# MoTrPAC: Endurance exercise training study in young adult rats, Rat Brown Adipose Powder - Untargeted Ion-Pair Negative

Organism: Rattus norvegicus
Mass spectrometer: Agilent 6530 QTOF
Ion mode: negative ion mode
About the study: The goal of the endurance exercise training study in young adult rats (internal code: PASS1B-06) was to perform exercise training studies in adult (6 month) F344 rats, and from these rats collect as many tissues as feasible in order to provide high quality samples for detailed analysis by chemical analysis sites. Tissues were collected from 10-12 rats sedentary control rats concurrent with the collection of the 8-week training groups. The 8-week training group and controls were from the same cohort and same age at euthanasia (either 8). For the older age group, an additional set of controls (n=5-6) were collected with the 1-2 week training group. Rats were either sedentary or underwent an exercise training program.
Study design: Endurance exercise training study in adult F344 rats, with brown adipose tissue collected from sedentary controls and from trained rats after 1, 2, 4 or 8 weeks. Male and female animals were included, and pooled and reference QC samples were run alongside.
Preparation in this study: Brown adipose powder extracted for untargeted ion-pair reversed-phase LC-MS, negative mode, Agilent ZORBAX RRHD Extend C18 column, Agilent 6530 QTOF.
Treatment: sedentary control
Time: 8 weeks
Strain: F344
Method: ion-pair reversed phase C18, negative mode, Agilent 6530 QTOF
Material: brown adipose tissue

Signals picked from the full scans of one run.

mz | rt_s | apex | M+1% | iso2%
570.014 | 110 | 3.5e3 | 60 | 47
559.067 | 110 | 3.0e3 | - | -
805.982 | 110 | 3.0e3 | - | -
546.019 | 110 | 2.8e3 | - | -
495.037 | 110 | 2.7e3 | - | -
263.985 | 110 | 2.5e3 | - | -
413.034 | 110 | 2.5e3 | - | -
286.104 | 110 | 2.4e3 | - | -
628.029 | 110 | 2.3e3 | - | -
470.039 | 111 | 7.4e3 | 24 | -
1062.024 | 111 | 5.2e3 | - | -
488.011 | 111 | 5.0e3 | 26 | 54
552.042 | 111 | 4.4e3 | 35 | -
563.996 | 111 | 3.9e3 | - | -
646.000 | 111 | 3.6e3 | - | -
483.988 | 111 | 2.9e3 | - | -
506.005 | 111 | 2.3e3 | - | -
599.962 | 111 | 2.1e3 | - | -
546.026 | 112 | 2.9e3 | - | -
206.010 | 112 | 2.6e3 | - | -
501.963 | 112 | 2.1e3 | - | -
61.989 | 113 | 3.5e3 | - | -
565.992 | 113 | 3.4e3 | - | -
116.972 | 113 | 2.2e3 | - | -
146.966 | 114 | 4.6e3 | - | -
218.007 | 114 | 3.2e3 | - | -
436.947 | 114 | 3.0e3 | - | -
412.934 | 114 | 2.3e3 | - | -
516.954 | 114 | 5.3e3 | - | -
422.998 | 114 | 4.6e3 | - | -
374.928 | 114 | 2.8e3 | - | -
210.923 | 114 | 2.3e3 | - | -
434.951 | 115 | 5.1e3 | - | -
382.013 | 115 | 3.0e3 | - | -
223.020 | 115 | 2.4e3 | - | -
464.015 | 116 | 2.5e3 | - | -
638.973 | 117 | 6.7e3 | 31 | -
510.935 | 117 | 4.8e3 | - | -
505.000 | 117 | 4.4e3 | - | -
674.936 | 117 | 2.7e3 | 47 | -
